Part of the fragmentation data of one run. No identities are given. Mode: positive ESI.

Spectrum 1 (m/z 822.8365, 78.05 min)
TALL (above 25% of base peak) at m/z 381.415	409.463	423.372	437.423	451.523	465.544	507.607	535.563	549.615	551.521.

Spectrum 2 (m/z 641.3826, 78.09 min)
MEDIUM (5-25%) at m/z 377.458	403.225	493.079	606.664.
TALL (above 25% of base peak) at m/z 195.050	519.804	584.568	585.382	623.539	624.472.

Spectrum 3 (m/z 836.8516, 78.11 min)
MEDIUM (5-25%) at m/z 493.539	521.592	563.601.
TALL (above 25% of base peak) at m/z 367.341	395.440	423.422	451.436	479.520	507.519	535.511.

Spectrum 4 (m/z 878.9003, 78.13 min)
MEDIUM (5-25%) at m/z 549.717.
TALL (above 25% of base peak) at m/z 381.409	423.520	437.484	479.582	493.655	507.578	521.580	535.588	563.605.

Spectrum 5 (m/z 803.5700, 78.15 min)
MEDIUM (5-25%) at m/z 221.161	486.267	561.437	709.313	730.683	784.839.
TALL (above 25% of base peak) at m/z 219.183	220.171	785.757	786.673.

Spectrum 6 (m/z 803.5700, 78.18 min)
MEDIUM (5-25%) at m/z 547.665	674.297	729.491	730.659	785.045	787.004.
TALL (above 25% of base peak) at m/z 219.166	220.239	221.227	786.345.

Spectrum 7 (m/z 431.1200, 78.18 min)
MEDIUM (5-25%) at m/z 174.152	195.038	210.953	316.930	343.021	361.030	375.178	413.081.
TALL (above 25% of base peak) at m/z 98.985	208.955.

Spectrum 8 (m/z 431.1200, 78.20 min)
MEDIUM (5-25%) at m/z 209.003	297.292	311.386	412.381.
TALL (above 25% of base peak) at m/z 237.093	318.953	320.973	343.099	375.103	413.372.

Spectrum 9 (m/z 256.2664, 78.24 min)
MEDIUM (5-25%) at m/z 127.943	142.184	179.998	200.118	210.194.
TALL (above 25% of base peak) at m/z 196.204	214.181	224.084	238.259	239.190.

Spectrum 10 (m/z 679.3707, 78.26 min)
MEDIUM (5-25%) at m/z 192.098	333.091	441.434	523.347	535.669	566.518	619.549	643.123.
TALL (above 25% of base peak) at m/z 661.602	662.629.

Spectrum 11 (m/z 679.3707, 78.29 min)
MEDIUM (5-25%) at m/z 413.370	433.307	539.723	565.530	607.602	619.612	652.838.
TALL (above 25% of base peak) at m/z 661.008	661.627	662.509.

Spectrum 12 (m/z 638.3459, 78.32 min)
SHORT (below 5%) at m/z 147.119	337.027	338.031	470.127.
MEDIUM (5-25%) at m/z 393.090	394.094	525.186	526.189	581.249.
TALL (above 25% of base peak) at m/z 582.252.

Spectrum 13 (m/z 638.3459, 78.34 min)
SHORT (below 5%) at m/z 525.309	526.307	583.263	620.677.
MEDIUM (5-25%) at m/z 581.333	621.431.
TALL (above 25% of base peak) at m/z 582.314.

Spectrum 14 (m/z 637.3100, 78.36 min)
SHORT (below 5%) at m/z 337.027	469.124.
MEDIUM (5-25%) at m/z 393.090	525.185.
TALL (above 25% of base peak) at m/z 581.249	637.312.

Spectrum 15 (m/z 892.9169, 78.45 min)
MEDIUM (5-25%) at m/z 465.525	521.563	563.644	875.735.
TALL (above 25% of base peak) at m/z 395.482	423.391	451.456	479.527	507.529	535.573.

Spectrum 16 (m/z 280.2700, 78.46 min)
SHORT (below 5%) at m/z 114.093	123.118	149.134	179.181.
MEDIUM (5-25%) at m/z 95.087	109.102	165.165.
TALL (above 25% of base peak) at m/z 245.229	263.240	280.267.

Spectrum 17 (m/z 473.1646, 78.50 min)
SHORT (below 5%) at m/z 206.963	279.069	427.442	435.501	437.511	456.364.
MEDIUM (5-25%) at m/z 195.064	417.194	455.466.
TALL (above 25% of base peak) at m/z 237.047.

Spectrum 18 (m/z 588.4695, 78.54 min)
MEDIUM (5-25%) at m/z 382.180	441.448	496.882	530.740	556.252.
TALL (above 25% of base peak) at m/z 142.154	532.408	553.307	570.567	571.536.

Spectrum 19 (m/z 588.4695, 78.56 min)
MEDIUM (5-25%) at m/z 400.360	447.029	467.093	515.440	518.676	528.130	528.815.
TALL (above 25% of base peak) at m/z 142.172	570.594	571.542.

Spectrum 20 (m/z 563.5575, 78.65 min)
MEDIUM (5-25%) at m/z 237.082	265.249	293.221	313.325	489.559	507.391	545.404	546.565.
TALL (above 25% of base peak) at m/z 282.239	563.563.

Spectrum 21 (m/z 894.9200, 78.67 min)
TALL (above 25% of base peak) at m/z 425.834	509.667	595.575	649.645	768.927	788.194	836.850	849.171	876.757	877.750.

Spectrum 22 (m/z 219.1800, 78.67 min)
SHORT (below 5%) at m/z 203.145.
MEDIUM (5-25%) at m/z 95.050	105.046.
TALL (above 25% of base peak) at m/z 141.002	219.177.

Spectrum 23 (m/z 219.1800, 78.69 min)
SHORT (below 5%) at m/z 161.004.
MEDIUM (5-25%) at m/z 121.074	123.148	135.099	141.841	149.183	183.020	184.155	203.257.
TALL (above 25% of base peak) at m/z 141.080.

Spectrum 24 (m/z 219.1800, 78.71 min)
MEDIUM (5-25%) at m/z 99.091	133.120	142.037	161.169	165.137	173.065	182.937.
TALL (above 25% of base peak) at m/z 140.995	201.142	203.195.

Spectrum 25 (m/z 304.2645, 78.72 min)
SHORT (below 5%) at m/z 95.073	97.111	127.126	219.883	237.893	261.111	262.128	286.219.
MEDIUM (5-25%) at m/z 118.985.
TALL (above 25% of base peak) at m/z 304.264.

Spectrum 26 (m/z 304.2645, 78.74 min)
MEDIUM (5-25%) at m/z 112.986	153.130	194.969	207.231	219.878	241.207	262.076.
TALL (above 25% of base peak) at m/z 191.165	286.215	287.137.

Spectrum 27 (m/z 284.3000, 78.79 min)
SHORT (below 5%) at m/z 150.091	157.109	178.137.
MEDIUM (5-25%) at m/z 158.097	247.241	256.320.
TALL (above 25% of base peak) at m/z 248.225	249.250	266.228	267.249.

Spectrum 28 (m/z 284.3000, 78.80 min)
SHORT (below 5%) at m/z 135.050	164.164	192.171	199.242.
MEDIUM (5-25%) at m/z 247.275.
TALL (above 25% of base peak) at m/z 248.258	249.245	266.238	267.259	284.302.

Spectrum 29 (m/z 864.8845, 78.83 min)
MEDIUM (5-25%) at m/z 367.354	381.396	535.701.
TALL (above 25% of base peak) at m/z 395.395	423.482	451.505	479.667	507.612	846.756	847.628.

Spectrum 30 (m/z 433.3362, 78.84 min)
MEDIUM (5-25%) at m/z 109.103	147.118	208.954	210.953	215.145	321.031.
TALL (above 25% of base peak) at m/z 98.985	149.025	245.000	377.094.

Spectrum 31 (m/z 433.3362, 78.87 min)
MEDIUM (5-25%) at m/z 307.232	415.349.
TALL (above 25% of base peak) at m/z 127.102	141.136	275.101	289.103	293.155	321.044	322.852	377.076.

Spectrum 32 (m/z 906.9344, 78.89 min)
TALL (above 25% of base peak) at m/z 381.352	385.317	535.694	561.393	577.310	586.704	605.444	650.682	846.714	890.048.

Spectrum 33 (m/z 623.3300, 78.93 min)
MEDIUM (5-25%) at m/z 117.011	148.122	377.095	378.099.
TALL (above 25% of base peak) at m/z 147.118	245.000	433.158	434.162	435.165	623.323.

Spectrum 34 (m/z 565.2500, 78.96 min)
TALL (above 25% of base peak) at m/z 271.209	279.118	281.299	282.282	299.309	309.330	310.314	327.341	509.191	565.255.

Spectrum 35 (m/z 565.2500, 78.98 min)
MEDIUM (5-25%) at m/z 271.237	282.272	299.325	327.340	509.901	547.541.
TALL (above 25% of base peak) at m/z 281.284	309.277	335.169	509.231.

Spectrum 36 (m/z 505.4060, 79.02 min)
SHORT (below 5%) at m/z 237.200.
MEDIUM (5-25%) at m/z 227.217	391.865	445.332	449.387	469.478	478.273	488.911.
TALL (above 25% of base peak) at m/z 487.439	488.238.

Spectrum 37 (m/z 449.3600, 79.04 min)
MEDIUM (5-25%) at m/z 86.113	143.079	308.247.
TALL (above 25% of base peak) at m/z 141.077	142.179	289.206	290.148	291.193	309.273	431.362.

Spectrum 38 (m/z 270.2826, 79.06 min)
MEDIUM (5-25%) at m/z 158.951	210.257	211.180	228.177	234.221	235.215	243.260.
TALL (above 25% of base peak) at m/z 158.133	252.245	253.207.

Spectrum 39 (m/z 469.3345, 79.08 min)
MEDIUM (5-25%) at m/z 213.062	239.150	383.211	409.243	414.097	441.367.
TALL (above 25% of base peak) at m/z 329.263	413.177	451.378	452.313.

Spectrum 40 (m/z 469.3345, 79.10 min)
MEDIUM (5-25%) at m/z 313.212	383.177	397.298	453.251	460.711.
TALL (above 25% of base peak) at m/z 329.210	409.365	413.063	451.345	452.342.

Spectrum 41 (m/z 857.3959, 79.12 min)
TALL (above 25% of base peak) at m/z 195.121	492.307	592.833	757.260	783.917	799.849	838.977	840.068	841.059	847.959.

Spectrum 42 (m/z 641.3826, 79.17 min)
MEDIUM (5-25%) at m/z 267.269	487.221	582.455	584.477	606.221	607.801	622.809.
TALL (above 25% of base peak) at m/z 195.011	623.709	624.377.

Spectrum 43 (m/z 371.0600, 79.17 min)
SHORT (below 5%) at m/z 159.017	192.900	252.958	353.048.
MEDIUM (5-25%) at m/z 116.969	268.953	311.000	329.011	371.058.
TALL (above 25% of base peak) at m/z 195.038.

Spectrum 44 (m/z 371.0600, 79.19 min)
MEDIUM (5-25%) at m/z 128.983	147.071	241.142	259.221	295.061	311.023.
TALL (above 25% of base peak) at m/z 195.004	329.007	353.057	355.102.

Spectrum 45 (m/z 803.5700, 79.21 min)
MEDIUM (5-25%) at m/z 221.183	379.445	709.338	730.475	743.554	784.789	787.151.
TALL (above 25% of base peak) at m/z 219.124	220.130	786.372.

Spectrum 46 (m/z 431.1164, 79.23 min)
MEDIUM (5-25%) at m/z 208.937	307.294	312.288	371.195.
TALL (above 25% of base peak) at m/z 237.116	318.998	320.906	343.068	375.176	413.238.

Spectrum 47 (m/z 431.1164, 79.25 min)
MEDIUM (5-25%) at m/z 208.952	211.258	311.260	414.296.
TALL (above 25% of base peak) at m/z 237.056	318.889	320.973	343.072	375.180	413.456.

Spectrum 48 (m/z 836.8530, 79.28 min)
MEDIUM (5-25%) at m/z 507.449	537.573	565.616	819.902	836.861.
TALL (above 25% of base peak) at m/z 395.458	423.330	451.504	479.557	563.647.

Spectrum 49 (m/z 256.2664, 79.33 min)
MEDIUM (5-25%) at m/z 88.120	180.006	198.167	200.221	221.241	222.202.
TALL (above 25% of base peak) at m/z 196.214	238.292	239.158	256.263.

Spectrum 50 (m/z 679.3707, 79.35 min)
MEDIUM (5-25%) at m/z 437.269	547.543	567.949	619.547	623.280	636.709.
TALL (above 25% of base peak) at m/z 605.388	637.371	661.431	662.500.

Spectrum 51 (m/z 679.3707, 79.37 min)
MEDIUM (5-25%) at m/z 515.318	551.130	583.693	603.509	619.600	620.790	621.484	637.313.
TALL (above 25% of base peak) at m/z 661.654	662.550.

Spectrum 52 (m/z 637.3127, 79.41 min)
SHORT (below 5%) at m/z 147.118	239.049	337.027	469.121.
MEDIUM (5-25%) at m/z 393.090	637.312.
TALL (above 25% of base peak) at m/z 525.186	581.249.

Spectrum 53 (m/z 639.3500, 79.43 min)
SHORT (below 5%) at m/z 226.933	239.286	311.321	311.351	395.099	546.903.
MEDIUM (5-25%) at m/z 526.194	527.193	582.251.
TALL (above 25% of base peak) at m/z 583.254.

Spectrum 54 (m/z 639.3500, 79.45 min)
SHORT (below 5%) at m/z 195.064	433.192	445.296	527.305	581.417	584.190.
MEDIUM (5-25%) at m/z 582.289	621.399	622.397.
TALL (above 25% of base peak) at m/z 583.278.

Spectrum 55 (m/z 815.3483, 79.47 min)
SHORT (below 5%) at m/z 206.899	226.200	242.030	289.146	438.662	717.066	769.199.
TALL (above 25% of base peak) at m/z 116.969	184.075	195.038.

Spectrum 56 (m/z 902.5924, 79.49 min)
TALL (above 25% of base peak) at m/z 384.449	591.867	602.948	603.662	604.675	623.800	664.582	685.227	885.109	886.153.

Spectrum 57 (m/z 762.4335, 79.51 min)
MEDIUM (5-25%) at m/z 505.916	573.549	589.626	608.623	616.473.
TALL (above 25% of base peak) at m/z 184.125	621.260	743.975	744.668	745.697.

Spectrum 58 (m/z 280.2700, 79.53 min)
SHORT (below 5%) at m/z 114.093	123.118	128.108	179.181.
MEDIUM (5-25%) at m/z 95.087	109.102	165.166.
TALL (above 25% of base peak) at m/z 245.229	263.240	280.267.

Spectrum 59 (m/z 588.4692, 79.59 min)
MEDIUM (5-25%) at m/z 370.394	411.366	455.354	500.436	539.377	553.443.
TALL (above 25% of base peak) at m/z 142.071	558.586	570.546	571.380.

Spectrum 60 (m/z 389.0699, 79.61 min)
MEDIUM (5-25%) at m/z 153.122	261.177	270.200	310.361	329.397	347.238	353.356	370.310.
TALL (above 25% of base peak) at m/z 371.347	372.237.

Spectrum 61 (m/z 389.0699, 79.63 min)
MEDIUM (5-25%) at m/z 137.020	313.376	318.358	328.287	333.244	347.217	357.193	370.402	372.268.
TALL (above 25% of base peak) at m/z 371.173.

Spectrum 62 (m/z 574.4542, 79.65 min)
MEDIUM (5-25%) at m/z 263.190	293.001	320.388	442.172	447.534	469.936.
TALL (above 25% of base peak) at m/z 128.061	514.459	556.514	557.438.

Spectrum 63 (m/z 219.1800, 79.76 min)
SHORT (below 5%) at m/z 203.145.
MEDIUM (5-25%) at m/z 95.050	105.046.
TALL (above 25% of base peak) at m/z 141.002	219.176.

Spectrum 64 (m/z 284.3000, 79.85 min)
SHORT (below 5%) at m/z 88.077	142.148	228.236.
MEDIUM (5-25%) at m/z 151.093	158.162	247.292.
TALL (above 25% of base peak) at m/z 248.245	249.257	266.256	267.278.

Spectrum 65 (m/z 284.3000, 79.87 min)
SHORT (below 5%) at m/z 157.204	170.097	185.174	227.201.
MEDIUM (5-25%) at m/z 158.169	248.233	256.261.
TALL (above 25% of base peak) at m/z 249.248	266.248	267.235.

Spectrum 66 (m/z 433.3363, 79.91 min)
MEDIUM (5-25%) at m/z 147.118	151.018	165.063	210.953	321.033	347.763.
TALL (above 25% of base peak) at m/z 98.985	149.025	245.000	377.095.

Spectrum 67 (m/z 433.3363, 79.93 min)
MEDIUM (5-25%) at m/z 99.136	148.982	293.219.
TALL (above 25% of base peak) at m/z 127.074	141.048	275.089	289.086	307.165	321.069	377.155.

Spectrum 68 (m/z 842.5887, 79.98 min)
MEDIUM (5-25%) at m/z 471.554	612.988	729.718	787.455	833.206.
TALL (above 25% of base peak) at m/z 801.105	807.883	823.996	824.978	826.031.

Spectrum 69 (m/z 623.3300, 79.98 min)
SHORT (below 5%) at m/z 272.211	511.194.
MEDIUM (5-25%) at m/z 117.011	147.118	361.100	417.162	433.158	435.164.
TALL (above 25% of base peak) at m/z 434.161	623.323.

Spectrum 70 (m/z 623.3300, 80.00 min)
MEDIUM (5-25%) at m/z 272.159	336.208	337.198	361.132	434.286	510.239.
TALL (above 25% of base peak) at m/z 417.122	511.218	566.321	567.267.

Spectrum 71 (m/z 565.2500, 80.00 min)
MEDIUM (5-25%) at m/z 327.339	453.127.
TALL (above 25% of base peak) at m/z 223.054	271.208	279.117	282.282	299.309	310.314	509.190	565.253.

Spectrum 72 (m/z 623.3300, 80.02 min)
MEDIUM (5-25%) at m/z 336.232	361.138	433.190	434.194	435.168	510.196	566.203.
TALL (above 25% of base peak) at m/z 417.125	511.228	567.253.

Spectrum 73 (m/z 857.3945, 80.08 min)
MEDIUM (5-25%) at m/z 547.700	822.427	829.573.
TALL (above 25% of base peak) at m/z 194.883	211.182	219.203	600.870	745.987	839.153	839.990.

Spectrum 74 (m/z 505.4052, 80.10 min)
SHORT (below 5%) at m/z 283.182	362.254	415.471	445.369	460.221.
MEDIUM (5-25%) at m/z 478.188	489.244	491.433.
TALL (above 25% of base peak) at m/z 487.374	488.321.

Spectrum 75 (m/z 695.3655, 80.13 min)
TALL (above 25% of base peak) at m/z 476.298	511.444	521.425	547.437	578.795	621.781	622.508	637.404	677.687	678.577.

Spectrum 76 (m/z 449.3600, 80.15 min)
MEDIUM (5-25%) at m/z 143.166	389.280	393.204.
TALL (above 25% of base peak) at m/z 141.101	289.192	290.219	291.176	308.229	309.338	431.506.

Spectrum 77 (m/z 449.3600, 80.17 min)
MEDIUM (5-25%) at m/z 389.260	393.244.
TALL (above 25% of base peak) at m/z 141.116	142.178	289.230	290.229	291.196	308.209	309.268	431.479.

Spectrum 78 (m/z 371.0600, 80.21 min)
SHORT (below 5%) at m/z 118.985	159.017	192.900	353.048.
MEDIUM (5-25%) at m/z 116.969	268.953	311.000	329.011	371.058.
TALL (above 25% of base peak) at m/z 195.038.

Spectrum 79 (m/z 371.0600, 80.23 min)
SHORT (below 5%) at m/z 129.090	147.094	268.865.
MEDIUM (5-25%) at m/z 195.010	259.157	294.973	310.987	353.057.
TALL (above 25% of base peak) at m/z 328.974	355.082.

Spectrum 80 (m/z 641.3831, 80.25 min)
MEDIUM (5-25%) at m/z 219.207	267.190	581.504	584.475	609.487	622.991.
TALL (above 25% of base peak) at m/z 194.967	585.314	623.690	624.425.

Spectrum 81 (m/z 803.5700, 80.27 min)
MEDIUM (5-25%) at m/z 203.215	221.209	295.127	673.563	729.355	730.557	785.188.
TALL (above 25% of base peak) at m/z 219.191	220.132	786.326.

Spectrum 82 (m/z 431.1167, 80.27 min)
SHORT (below 5%) at m/z 174.151	297.281	311.301	413.081	422.334.
MEDIUM (5-25%) at m/z 208.955	210.952	316.929	361.032.
TALL (above 25% of base peak) at m/z 98.985.

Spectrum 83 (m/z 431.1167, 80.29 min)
MEDIUM (5-25%) at m/z 211.059	311.292	407.877	412.209.
TALL (above 25% of base peak) at m/z 237.113	318.949	320.965	343.014	375.227	413.352.

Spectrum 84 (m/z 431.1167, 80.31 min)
MEDIUM (5-25%) at m/z 209.050	341.078	371.224	395.391.
TALL (above 25% of base peak) at m/z 237.139	319.042	320.884	343.105	375.259	413.260.

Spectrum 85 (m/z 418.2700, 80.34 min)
MEDIUM (5-25%) at m/z 224.137	251.282	305.181	330.281	336.193	409.289.
TALL (above 25% of base peak) at m/z 361.280	362.202	400.339	401.404.

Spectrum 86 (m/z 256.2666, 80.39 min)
MEDIUM (5-25%) at m/z 130.016	170.164	172.156	186.118	198.135	224.125.
TALL (above 25% of base peak) at m/z 196.149	228.235	238.203	239.095.

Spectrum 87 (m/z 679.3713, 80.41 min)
MEDIUM (5-25%) at m/z 376.261	413.442	504.702	509.190.
TALL (above 25% of base peak) at m/z 459.450	535.443	545.502	623.629	661.414	662.622.

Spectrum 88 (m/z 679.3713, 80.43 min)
MEDIUM (5-25%) at m/z 424.452	475.565	579.499	619.505	622.570	645.458	671.168.
TALL (above 25% of base peak) at m/z 660.951	661.633	662.542.

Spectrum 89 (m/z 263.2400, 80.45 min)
SHORT (below 5%) at m/z 135.162	161.068	177.144	217.250.
MEDIUM (5-25%) at m/z 123.138	137.111	151.173	163.128	175.158.
TALL (above 25% of base peak) at m/z 245.225.

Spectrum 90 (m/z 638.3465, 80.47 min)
SHORT (below 5%) at m/z 337.027	338.030	469.121	470.128.
MEDIUM (5-25%) at m/z 393.091	394.094	525.186	581.249.
TALL (above 25% of base peak) at m/z 526.189	582.253.

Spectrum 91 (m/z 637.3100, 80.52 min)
SHORT (below 5%) at m/z 337.027	469.121.
MEDIUM (5-25%) at m/z 393.091	525.186.
TALL (above 25% of base peak) at m/z 581.250	637.312.

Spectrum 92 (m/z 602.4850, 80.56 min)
MEDIUM (5-25%) at m/z 526.210	528.491	537.370	544.337	546.575	567.424	575.114.
TALL (above 25% of base peak) at m/z 156.077	584.479	585.483.

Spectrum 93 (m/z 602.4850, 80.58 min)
MEDIUM (5-25%) at m/z 269.220	346.349	396.365	415.402	471.442	543.168	567.603.
TALL (above 25% of base peak) at m/z 156.119	584.588	585.485.

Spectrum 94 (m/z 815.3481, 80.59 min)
SHORT (below 5%) at m/z 125.002	144.140	203.919	448.960	726.502	763.607.
MEDIUM (5-25%) at m/z 97.102	116.969.
TALL (above 25% of base peak) at m/z 184.075	195.038.

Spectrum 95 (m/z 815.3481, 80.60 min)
MEDIUM (5-25%) at m/z 320.296	554.104	587.367	630.317	739.835	780.805.
TALL (above 25% of base peak) at m/z 184.070	194.976	796.807	797.819.

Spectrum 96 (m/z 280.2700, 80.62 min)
SHORT (below 5%) at m/z 123.118	128.108	179.181.
MEDIUM (5-25%) at m/z 95.087	109.102	114.093	165.166.
TALL (above 25% of base peak) at m/z 245.229	263.240	280.267.

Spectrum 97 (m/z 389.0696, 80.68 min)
MEDIUM (5-25%) at m/z 195.142	221.148	251.179	259.281	277.078	333.099	353.285	370.221.
TALL (above 25% of base peak) at m/z 371.391	372.293.

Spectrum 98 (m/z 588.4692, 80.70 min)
MEDIUM (5-25%) at m/z 403.207	472.461	504.788	530.926	552.448	554.370.
TALL (above 25% of base peak) at m/z 142.090	553.515	570.695	571.557.

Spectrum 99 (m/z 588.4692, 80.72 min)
MEDIUM (5-25%) at m/z 342.184	383.259	447.434	449.677	453.370	556.649	579.423.
TALL (above 25% of base peak) at m/z 142.052	570.831	571.490.

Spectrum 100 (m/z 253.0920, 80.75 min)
MEDIUM (5-25%) at m/z 151.043	169.076	171.149	177.023	197.207	217.251.
TALL (above 25% of base peak) at m/z 193.025	195.116	210.993	235.134.

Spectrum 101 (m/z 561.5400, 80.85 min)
MEDIUM (5-25%) at m/z 269.152	291.201	304.378	311.334	433.511	448.213	500.506	525.862.
TALL (above 25% of base peak) at m/z 543.571	544.566.

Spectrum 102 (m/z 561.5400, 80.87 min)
MEDIUM (5-25%) at m/z 177.177	311.252	325.319	348.051	418.739	426.807	483.509	511.623.
TALL (above 25% of base peak) at m/z 543.632	544.685.

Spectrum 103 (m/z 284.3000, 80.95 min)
SHORT (below 5%) at m/z 150.183	200.249	228.216	267.864.
MEDIUM (5-25%) at m/z 247.201	256.317.
TALL (above 25% of base peak) at m/z 248.211	249.244	266.221	267.239.

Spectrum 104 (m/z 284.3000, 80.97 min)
SHORT (below 5%) at m/z 88.122	165.130	200.226	228.265.
MEDIUM (5-25%) at m/z 158.202	247.178	248.238.
TALL (above 25% of base peak) at m/z 249.270	266.239	267.272.

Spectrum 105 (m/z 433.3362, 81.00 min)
SHORT (below 5%) at m/z 210.247.
MEDIUM (5-25%) at m/z 147.118	195.035	208.953	210.952	321.031.
TALL (above 25% of base peak) at m/z 98.985	149.025	245.000	377.095.

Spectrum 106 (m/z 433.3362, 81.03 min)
TALL (above 25% of base peak) at m/z 85.098	127.092	141.044	149.005	275.084	289.255	293.119	307.249	321.016	377.108.

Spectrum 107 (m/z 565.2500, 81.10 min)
MEDIUM (5-25%) at m/z 299.309.
TALL (above 25% of base peak) at m/z 215.145	223.054	271.208	279.117	282.281	310.313	327.340	509.191	565.256.

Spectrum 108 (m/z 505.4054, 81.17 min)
SHORT (below 5%) at m/z 271.323	282.192	443.385	473.437.
MEDIUM (5-25%) at m/z 235.209	445.348	469.481	478.411.
TALL (above 25% of base peak) at m/z 487.485	488.395.

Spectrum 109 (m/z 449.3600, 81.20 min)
MEDIUM (5-25%) at m/z 308.256	309.245	389.279.
TALL (above 25% of base peak) at m/z 99.137	141.074	142.178	289.096	290.151	291.160	431.474.

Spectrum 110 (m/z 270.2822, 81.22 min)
SHORT (below 5%) at m/z 144.057	155.960	192.195	228.977.
MEDIUM (5-25%) at m/z 158.880	210.227	234.197	253.186.
TALL (above 25% of base peak) at m/z 158.136	252.198.

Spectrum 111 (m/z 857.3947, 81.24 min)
MEDIUM (5-25%) at m/z 780.654	797.694	801.493.
TALL (above 25% of base peak) at m/z 194.997	421.468	599.626	601.632	822.591	838.869	840.054.

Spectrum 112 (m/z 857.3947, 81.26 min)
MEDIUM (5-25%) at m/z 219.248	237.106	579.566	837.431.
TALL (above 25% of base peak) at m/z 195.135	796.693	839.071	839.884	840.762	841.373.

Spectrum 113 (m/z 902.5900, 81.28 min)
MEDIUM (5-25%) at m/z 515.035	537.949	601.581	603.123	646.700	830.547	842.810	870.631.
TALL (above 25% of base peak) at m/z 603.730	885.836.

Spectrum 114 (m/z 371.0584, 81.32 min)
SHORT (below 5%) at m/z 129.008	161.192	268.931.
MEDIUM (5-25%) at m/z 195.044	259.213	295.024	311.029	353.129	355.119.
TALL (above 25% of base peak) at m/z 329.017.

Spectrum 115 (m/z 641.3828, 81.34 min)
MEDIUM (5-25%) at m/z 267.253	283.321	339.368	567.528	583.443	584.144.
TALL (above 25% of base peak) at m/z 195.054	622.705	623.500	624.439.

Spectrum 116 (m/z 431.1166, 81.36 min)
MEDIUM (5-25%) at m/z 208.956	341.041	371.126	414.290.
TALL (above 25% of base peak) at m/z 236.974	318.940	320.902	343.067	375.161	413.383.

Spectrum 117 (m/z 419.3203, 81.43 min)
MEDIUM (5-25%) at m/z 107.125	211.046	377.463	402.242.
TALL (above 25% of base peak) at m/z 127.156	149.040	261.065	275.238	293.240	401.399.

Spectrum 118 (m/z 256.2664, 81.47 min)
MEDIUM (5-25%) at m/z 88.118	102.132	180.014	214.172	222.193.
TALL (above 25% of base peak) at m/z 196.225	220.260	228.282	238.176	239.219.

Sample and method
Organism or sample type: Mus musculus
Acquired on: LTQ Orbitrap Velos
Preparation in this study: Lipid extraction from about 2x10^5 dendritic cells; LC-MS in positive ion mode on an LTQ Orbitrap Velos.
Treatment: untreated
Time: 0 h
Material: dendritic cells
Method: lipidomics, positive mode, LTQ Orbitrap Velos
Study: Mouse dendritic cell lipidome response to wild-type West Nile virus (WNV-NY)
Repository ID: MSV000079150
